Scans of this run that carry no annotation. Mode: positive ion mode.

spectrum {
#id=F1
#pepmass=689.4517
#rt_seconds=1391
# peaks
689.4532: 1.000
687.5342: 0.021
687.4635: 0.082
686.9568: 0.042
657.4482: 0.029
656.9496: 0.084
656.4469: 0.143
655.9421: 0.117
655.4394: 0.134
226.9515: 0.030
}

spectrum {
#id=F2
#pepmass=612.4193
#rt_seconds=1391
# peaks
612.4198: 1.000
610.9086: 0.029
610.4078: 0.041
309.2806: 0.018
270.9787: 0.015
}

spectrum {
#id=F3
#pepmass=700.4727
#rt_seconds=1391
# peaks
700.4736: 1.000
698.9599: 0.030
698.4631: 0.043
668.4432: 0.026
667.9407: 0.051
667.4399: 0.077
635.4366: 0.019
634.9362: 0.079
634.4336: 0.129
633.9290: 0.038
633.4257: 0.043
430.9147: 0.055
362.9278: 0.139
309.2788: 0.019
294.9392: 0.032
226.9519: 0.191
158.9653: 0.043
90.9768: 0.146
}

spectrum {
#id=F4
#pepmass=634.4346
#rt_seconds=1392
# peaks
634.4345: 1.000
632.9224: 0.017
632.4191: 0.021
430.9166: 0.010
362.9277: 0.040
309.2792: 0.006
307.2647: 0.006
294.9413: 0.013
227.9558: 0.006
226.9523: 0.161
158.9648: 0.015
90.9768: 0.061
}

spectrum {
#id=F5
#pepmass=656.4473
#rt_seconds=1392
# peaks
656.4471: 1.000
654.9333: 0.021
654.5009: 0.007
654.4331: 0.020
309.2796: 0.009
307.2637: 0.006
}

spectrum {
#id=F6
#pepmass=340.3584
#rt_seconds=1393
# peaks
340.3588: 1.000
}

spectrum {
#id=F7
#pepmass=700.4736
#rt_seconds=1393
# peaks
700.4738: 1.000
698.9596: 0.027
698.4614: 0.028
668.4494: 0.025
667.9432: 0.057
667.4391: 0.070
664.4424: 0.017
635.4369: 0.019
634.9356: 0.047
634.4327: 0.094
633.9318: 0.037
633.4288: 0.045
430.9152: 0.064
362.9276: 0.131
362.3412: 0.019
294.9416: 0.034
226.9522: 0.250
158.9650: 0.043
90.9771: 0.151
}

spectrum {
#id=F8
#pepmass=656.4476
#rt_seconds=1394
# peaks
656.4471: 1.000
654.9317: 0.014
654.4986: 0.005
654.4300: 0.015
309.2809: 0.011
307.2656: 0.008
226.9515: 0.005
}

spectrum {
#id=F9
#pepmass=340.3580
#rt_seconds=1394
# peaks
340.3584: 1.000
}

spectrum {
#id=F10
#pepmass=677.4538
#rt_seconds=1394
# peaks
677.4531: 1.000
675.4290: 0.013
645.9325: 0.016
645.4241: 0.021
643.9420: 0.019
643.4410: 0.028
642.4323: 0.011
309.2794: 0.014
307.2642: 0.013
226.9527: 0.013
}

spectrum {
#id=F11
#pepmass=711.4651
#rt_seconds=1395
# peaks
711.4656: 1.000
709.4791: 0.087
708.9637: 0.041
679.9675: 0.028
679.4646: 0.071
678.9627: 0.130
678.4585: 0.175
677.9548: 0.206
677.4517: 0.200
656.4483: 0.023
226.9521: 0.028
}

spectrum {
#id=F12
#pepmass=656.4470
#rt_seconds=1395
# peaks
656.4473: 1.000
654.9338: 0.010
654.4328: 0.010
309.2796: 0.010
307.2628: 0.008
}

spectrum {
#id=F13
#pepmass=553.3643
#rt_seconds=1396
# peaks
553.3638: 1.000
551.3578: 0.030
}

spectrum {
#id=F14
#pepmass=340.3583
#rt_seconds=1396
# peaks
340.3584: 1.000
88.0759: 0.036
}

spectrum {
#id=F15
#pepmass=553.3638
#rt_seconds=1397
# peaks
553.3645: 1.000
551.3568: 0.022
339.3275: 0.011
226.9512: 0.011
}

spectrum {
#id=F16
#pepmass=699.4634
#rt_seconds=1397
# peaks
699.4670: 1.000
697.9477: 0.029
697.5214: 0.057
697.4429: 0.019
667.9443: 0.016
667.4394: 0.028
665.4537: 0.040
664.4484: 0.019
430.9159: 0.046
362.9277: 0.074
309.2803: 0.018
294.9406: 0.024
226.9524: 0.154
158.9650: 0.028
90.9769: 0.102
}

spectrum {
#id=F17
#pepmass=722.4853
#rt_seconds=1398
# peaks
722.4858: 1.000
720.9739: 0.037
720.4771: 0.047
719.9582: 0.024
689.9540: 0.035
689.4515: 0.046
687.9697: 0.021
687.4655: 0.026
686.4489: 0.019
656.9504: 0.040
656.4465: 0.052
655.4369: 0.027
589.4019: 0.019
226.9515: 0.027
}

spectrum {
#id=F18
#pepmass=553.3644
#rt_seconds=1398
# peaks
553.3644: 1.000
551.3566: 0.011
}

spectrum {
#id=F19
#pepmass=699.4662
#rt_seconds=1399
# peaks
699.4660: 1.000
697.9484: 0.015
697.5225: 0.086
697.4507: 0.014
665.9540: 0.017
665.4506: 0.024
634.4353: 0.019
633.9315: 0.015
633.4283: 0.018
430.9169: 0.021
362.9276: 0.084
323.2590: 0.016
309.2802: 0.020
294.9407: 0.017
226.9520: 0.118
158.9649: 0.019
90.9768: 0.080
}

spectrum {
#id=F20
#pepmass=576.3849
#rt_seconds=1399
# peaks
576.3859: 1.000
574.4050: 0.058
}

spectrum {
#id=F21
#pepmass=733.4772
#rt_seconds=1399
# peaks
733.4786: 1.000
731.5599: 0.034
731.4923: 0.131
730.9798: 0.069
701.4783: 0.075
700.9763: 0.233
700.4733: 0.311
699.9677: 0.197
699.4647: 0.253
634.4346: 0.041
226.9522: 0.087
158.9647: 0.035
90.9766: 0.058
}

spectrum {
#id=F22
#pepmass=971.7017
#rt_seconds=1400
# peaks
971.7008: 1.000
566.8885: 0.017
498.9031: 0.023
430.9156: 0.060
362.9268: 0.039
226.9518: 0.058
158.9642: 0.034
90.9768: 0.090
}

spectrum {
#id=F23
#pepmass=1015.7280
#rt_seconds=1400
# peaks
1015.7283: 1.000
815.5448: 0.014
430.9131: 0.016
226.9511: 0.021
158.9638: 0.017
90.9765: 0.033
}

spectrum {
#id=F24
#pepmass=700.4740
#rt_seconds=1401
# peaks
700.4739: 1.000
698.9588: 0.024
698.5275: 0.016
698.4866: 0.013
698.4556: 0.016
634.4338: 0.015
633.9301: 0.011
633.4261: 0.012
430.9143: 0.039
362.9274: 0.071
309.2794: 0.016
294.9392: 0.022
226.9520: 0.123
158.9638: 0.036
90.9769: 0.078
}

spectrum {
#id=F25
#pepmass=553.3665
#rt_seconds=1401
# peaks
553.3646: 1.000
551.3600: 0.020
550.8787: 0.019
519.3567: 0.030
}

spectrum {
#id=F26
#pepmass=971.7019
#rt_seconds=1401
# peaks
971.7010: 1.000
771.5205: 0.005
761.4686: 0.005
689.4463: 0.009
498.9022: 0.007
430.9147: 0.021
362.9276: 0.016
226.9516: 0.018
158.9642: 0.012
90.9768: 0.020
}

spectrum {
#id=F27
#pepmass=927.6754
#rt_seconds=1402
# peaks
927.6745: 1.000
226.9523: 0.008
90.9770: 0.008
}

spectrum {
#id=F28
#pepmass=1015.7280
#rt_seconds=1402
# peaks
1015.7274: 1.000
816.5548: 0.007
815.5471: 0.011
805.4932: 0.007
734.4734: 0.006
733.4726: 0.011
430.9163: 0.008
226.9525: 0.011
158.9655: 0.007
90.9771: 0.011
}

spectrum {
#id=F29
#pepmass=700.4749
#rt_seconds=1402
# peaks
700.4739: 1.000
698.9622: 0.012
698.4884: 0.008
698.4594: 0.014
669.4672: 0.010
633.4283: 0.009
563.3862: 0.010
430.9151: 0.026
362.9277: 0.057
309.2813: 0.009
294.9406: 0.023
226.9517: 0.102
158.9638: 0.027
90.9766: 0.077
}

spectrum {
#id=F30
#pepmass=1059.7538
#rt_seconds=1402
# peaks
1059.7535: 1.000
859.5798: 0.020
778.5054: 0.010
777.4988: 0.026
226.9522: 0.013
90.9764: 0.011
}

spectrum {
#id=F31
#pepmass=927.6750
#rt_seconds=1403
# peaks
927.6751: 1.000
645.4181: 0.006
226.9521: 0.007
90.9772: 0.006
}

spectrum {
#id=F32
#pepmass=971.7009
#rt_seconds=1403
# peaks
971.7016: 1.000
771.5269: 0.007
761.4670: 0.005
690.4519: 0.005
689.4466: 0.011
498.9016: 0.006
430.9156: 0.016
362.9258: 0.009
226.9518: 0.013
158.9651: 0.007
90.9769: 0.017
}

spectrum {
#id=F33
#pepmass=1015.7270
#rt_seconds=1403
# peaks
1015.7271: 1.000
816.5544: 0.005
815.5497: 0.009
805.4939: 0.005
733.4742: 0.009
430.9135: 0.006
362.9283: 0.006
226.9504: 0.007
158.9637: 0.006
90.9768: 0.010
}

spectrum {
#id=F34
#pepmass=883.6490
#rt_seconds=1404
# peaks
883.6495: 1.000
226.9529: 0.010
90.9768: 0.006
}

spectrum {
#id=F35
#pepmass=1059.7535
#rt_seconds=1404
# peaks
1059.7544: 1.000
860.5793: 0.012
859.5745: 0.017
778.5002: 0.009
777.4977: 0.023
226.9508: 0.018
158.9649: 0.011
}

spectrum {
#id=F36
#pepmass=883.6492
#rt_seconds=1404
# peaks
883.6494: 1.000
226.9520: 0.012
90.9769: 0.006
}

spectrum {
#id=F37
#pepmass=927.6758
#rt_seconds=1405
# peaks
927.6751: 1.000
645.4212: 0.008
226.9521: 0.008
90.9768: 0.007
}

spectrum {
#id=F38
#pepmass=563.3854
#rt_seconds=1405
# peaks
563.3853: 1.000
561.3977: 0.033
362.9278: 0.017
226.9522: 0.090
158.9646: 0.012
90.9771: 0.032
}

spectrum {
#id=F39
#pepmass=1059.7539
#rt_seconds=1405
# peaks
1059.7526: 1.000
859.5756: 0.024
778.5024: 0.016
777.5008: 0.021
226.9527: 0.024
158.9647: 0.014
90.9775: 0.019
}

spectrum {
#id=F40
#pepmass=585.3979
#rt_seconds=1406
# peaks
585.3977: 1.000
227.2004: 0.007
226.9529: 0.007
}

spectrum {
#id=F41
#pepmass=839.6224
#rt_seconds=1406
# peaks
839.6229: 1.000
430.9155: 0.033
362.9272: 0.038
294.9393: 0.011
226.9524: 0.055
158.9645: 0.012
90.9767: 0.055
}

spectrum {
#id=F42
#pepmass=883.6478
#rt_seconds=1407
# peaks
883.6491: 1.000
226.9530: 0.023
90.9769: 0.012
}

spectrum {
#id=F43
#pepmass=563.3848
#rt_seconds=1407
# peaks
563.3847: 1.000
561.3976: 0.062
362.9266: 0.035
294.9406: 0.013
226.9525: 0.168
158.9652: 0.011
90.9765: 0.072
}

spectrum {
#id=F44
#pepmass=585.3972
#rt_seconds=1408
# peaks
585.3975: 1.000
227.2010: 0.005
}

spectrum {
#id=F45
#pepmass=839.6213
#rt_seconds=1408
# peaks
839.6214: 1.000
430.9138: 0.032
362.9267: 0.051
294.9387: 0.013
226.9513: 0.055
158.9641: 0.016
90.9768: 0.052
}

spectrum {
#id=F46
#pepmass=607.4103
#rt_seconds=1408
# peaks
607.4107: 1.000
605.4221: 0.014
576.3842: 0.011
575.3767: 0.007
572.3862: 0.005
309.2801: 0.007
265.9633: 0.015
227.2004: 0.014
226.9512: 0.012
90.9768: 0.007
}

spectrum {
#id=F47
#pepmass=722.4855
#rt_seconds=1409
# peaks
722.4873: 1.000
720.4743: 0.012
585.9010: 0.024
585.3965: 0.036
309.2800: 0.018
307.2631: 0.015
226.9520: 0.015
90.9769: 0.013
}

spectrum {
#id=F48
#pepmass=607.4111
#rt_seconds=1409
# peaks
607.4115: 1.000
605.4232: 0.011
576.3866: 0.008
575.3762: 0.006
309.2796: 0.007
265.9629: 0.009
227.2021: 0.011
226.9527: 0.010
}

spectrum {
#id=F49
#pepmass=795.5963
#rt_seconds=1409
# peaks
795.5962: 1.000
226.9521: 0.022
}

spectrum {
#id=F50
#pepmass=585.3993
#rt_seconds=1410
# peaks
585.3976: 1.000
582.9171: 0.007
}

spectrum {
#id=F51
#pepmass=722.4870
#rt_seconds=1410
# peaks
722.4865: 1.000
656.9437: 0.013
656.4461: 0.019
585.8994: 0.024
585.3999: 0.018
309.2776: 0.014
226.9516: 0.016
}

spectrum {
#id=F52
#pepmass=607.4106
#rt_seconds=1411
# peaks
607.4105: 1.000
605.4225: 0.012
575.3773: 0.007
309.2786: 0.009
265.9635: 0.013
227.2010: 0.013
226.9513: 0.009
90.9768: 0.005
}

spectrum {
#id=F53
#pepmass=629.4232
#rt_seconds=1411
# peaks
629.4241: 1.000
627.5160: 0.010
598.4009: 0.015
594.9072: 0.008
594.4022: 0.009
309.2793: 0.008
227.2008: 0.015
}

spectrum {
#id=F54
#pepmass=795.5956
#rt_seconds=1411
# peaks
795.5964: 1.000
226.9512: 0.047
90.9769: 0.017
}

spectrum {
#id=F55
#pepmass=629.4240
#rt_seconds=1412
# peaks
629.4236: 1.000
598.9049: 0.005
309.2791: 0.010
227.2008: 0.015
}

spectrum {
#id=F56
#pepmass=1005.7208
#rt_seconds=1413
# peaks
1005.7208: 1.000
1003.7083: 0.011
797.5051: 0.010
725.4825: 0.013
226.9523: 0.019
90.9772: 0.016
}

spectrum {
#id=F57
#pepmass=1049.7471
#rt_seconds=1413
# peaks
1049.7463: 1.000
841.5265: 0.011
770.5112: 0.019
769.5042: 0.027
226.9530: 0.017
90.9773: 0.009
}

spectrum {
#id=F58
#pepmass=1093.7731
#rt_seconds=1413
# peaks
1093.7728: 1.000
814.5369: 0.021
813.5355: 0.053
226.9516: 0.014
90.9765: 0.016
}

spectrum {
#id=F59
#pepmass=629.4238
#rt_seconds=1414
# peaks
629.4244: 1.000
549.3495: 0.006
309.2795: 0.010
227.2012: 0.016
}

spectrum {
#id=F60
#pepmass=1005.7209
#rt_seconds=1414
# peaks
1005.7218: 1.000
797.5041: 0.007
725.4820: 0.012
226.9516: 0.008
90.9767: 0.009
}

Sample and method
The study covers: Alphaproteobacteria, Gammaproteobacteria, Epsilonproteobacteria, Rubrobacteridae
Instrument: maXis
Preparation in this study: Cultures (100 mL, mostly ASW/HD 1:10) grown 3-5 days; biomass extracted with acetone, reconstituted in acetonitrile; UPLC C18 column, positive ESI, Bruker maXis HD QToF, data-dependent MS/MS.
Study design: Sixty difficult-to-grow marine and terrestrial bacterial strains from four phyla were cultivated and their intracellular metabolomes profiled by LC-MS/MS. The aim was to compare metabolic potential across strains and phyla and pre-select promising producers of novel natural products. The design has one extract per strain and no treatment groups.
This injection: method: C18 reversed phase, positive ESI, maXis QToF; material: bacterial cells; extract: acetone extract of biomass
Project: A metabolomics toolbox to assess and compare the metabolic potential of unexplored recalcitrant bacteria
